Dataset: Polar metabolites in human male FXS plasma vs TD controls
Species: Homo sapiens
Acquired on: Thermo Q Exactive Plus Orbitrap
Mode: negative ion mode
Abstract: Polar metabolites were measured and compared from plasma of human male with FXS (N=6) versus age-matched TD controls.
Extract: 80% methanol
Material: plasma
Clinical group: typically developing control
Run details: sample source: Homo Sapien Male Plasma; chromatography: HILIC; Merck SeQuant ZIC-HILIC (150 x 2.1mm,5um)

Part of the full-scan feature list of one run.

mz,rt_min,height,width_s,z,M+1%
242.052,7.95,1.7e5,20,-,-
153.030,7.95,1.6e5,23,-,-
397.116,7.95,1.4e5,13,-,-
182.056,7.95,1.4e5,14,-,-
226.073,7.95,1.3e5,19,-,-
133.059,7.95,1.2e5,6,-,-
180.041,7.95,1.1e5,14,-,-
258.062,7.95,1.0e5,10,-,-
250.093,7.95,1.0e5,11,-,-
256.095,7.95,8.2e4,13,-,-
496.179,7.96,8.1e4,14,1,23
310.115,7.98,4.0e5,9,1,10
173.957,7.98,2.9e5,21,-,-
154.068,7.98,2.2e5,6,-,-
171.006,7.98,1.7e5,11,-,-
175.072,7.98,1.2e5,20,-,-
280.979,7.98,1.2e5,17,-,-
137.023,7.98,1.2e5,110,-,-
138.019,7.98,1.1e5,7,-,-
155.946,7.98,1.1e5,20,-,-
300.040,7.98,7.6e4,51,-,-
262.084,7.98,7.0e4,16,-,-
298.990,7.98,2.0e5,14,-,-
268.104,8.00,5.2e5,10,-,-
169.097,8.00,4.5e5,18,-,-
130.061,8.00,3.9e5,10,-,-
148.990,8.00,3.8e5,17,-,-
293.176,8.00,3.5e5,27,1,26
310.126,8.00,1.7e5,6,-,-
182.031,8.00,1.5e5,14,-,-
171.102,8.00,1.5e5,53,-,-
238.128,8.00,1.5e5,23,-,-
236.105,8.00,1.0e5,34,-,-
164.071,8.00,9.9e4,47,-,-
307.085,8.00,9.5e4,13,-,-
385.116,8.00,7.2e4,20,-,-
111.044,8.00,7.1e4,6,-,-
215.056,8.00,7.0e4,9,-,-
463.094,8.00,9.1e4,16,1,25
271.064,8.00,8.9e4,10,-,-
